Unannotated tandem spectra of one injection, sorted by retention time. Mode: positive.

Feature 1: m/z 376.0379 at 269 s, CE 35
307.9879 = 1000; 308.9050 = 46

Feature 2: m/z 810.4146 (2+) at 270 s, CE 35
665.9094 = 130; 666.5421 = 110; 680.0051 = 797; 681.0090 = 152; 722.4134 = 132; 723.0628 = 114; 736.3639 = 1000; 737.0367 = 691; 788.0420 = 269; 793.3005 = 119; 1065.4280 = 117; 1164.4917 = 269; 1165.4688 = 173; 1221.4629 = 154

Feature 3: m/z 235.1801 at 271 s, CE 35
86.0480 = 1000; 87.1293 = 47

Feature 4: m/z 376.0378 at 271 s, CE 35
307.9312 = 1000; 308.9896 = 50

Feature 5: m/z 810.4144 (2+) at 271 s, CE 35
666.0806 = 134; 680.0554 = 560; 680.9382 = 86; 722.6006 = 132; 727.7753 = 53; 736.5666 = 1000; 737.4355 = 143; 788.0721 = 166; 793.5724 = 67; 1065.3865 = 91; 1164.4708 = 192; 1165.5273 = 131; 1221.5135 = 82; 1222.4524 = 66

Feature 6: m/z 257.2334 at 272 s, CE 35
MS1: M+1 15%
213.2041 = 1000

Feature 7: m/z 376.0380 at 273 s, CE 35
307.9486 = 1000; 309.0050 = 52

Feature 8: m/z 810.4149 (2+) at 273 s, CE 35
666.0590 = 254; 679.8712 = 532; 680.5484 = 423; 722.3378 = 104; 723.0990 = 109; 736.3911 = 1000; 737.0369 = 746; 787.8183 = 153; 788.6071 = 144; 793.0674 = 104; 1065.4218 = 137; 1164.5498 = 305; 1165.5775 = 178; 1221.5286 = 137

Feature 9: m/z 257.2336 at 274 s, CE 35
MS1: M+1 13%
213.2243 = 1000

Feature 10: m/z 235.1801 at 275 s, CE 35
86.0498 = 1000; 87.1389 = 51

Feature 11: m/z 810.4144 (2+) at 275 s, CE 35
665.8354 = 147; 666.5670 = 116; 680.0400 = 822; 680.9966 = 95; 722.3510 = 128; 723.0819 = 120; 736.3830 = 1000; 737.0184 = 706; 788.0181 = 262; 793.6057 = 91; 1065.4495 = 122; 1164.4756 = 289; 1165.4839 = 155; 1221.4951 = 113

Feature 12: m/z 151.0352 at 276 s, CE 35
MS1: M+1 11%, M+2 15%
109.9742 = 1000; 127.8506 = 68

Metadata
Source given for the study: Cucurbita maxima
Instrument: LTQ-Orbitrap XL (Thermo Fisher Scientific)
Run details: organism: Cucurbita maxima; isolate: KDRI2022_SE67_CM0001; treatment: boiled; tissue: fruit
Dataset: LC-MS analysis of boiled squash
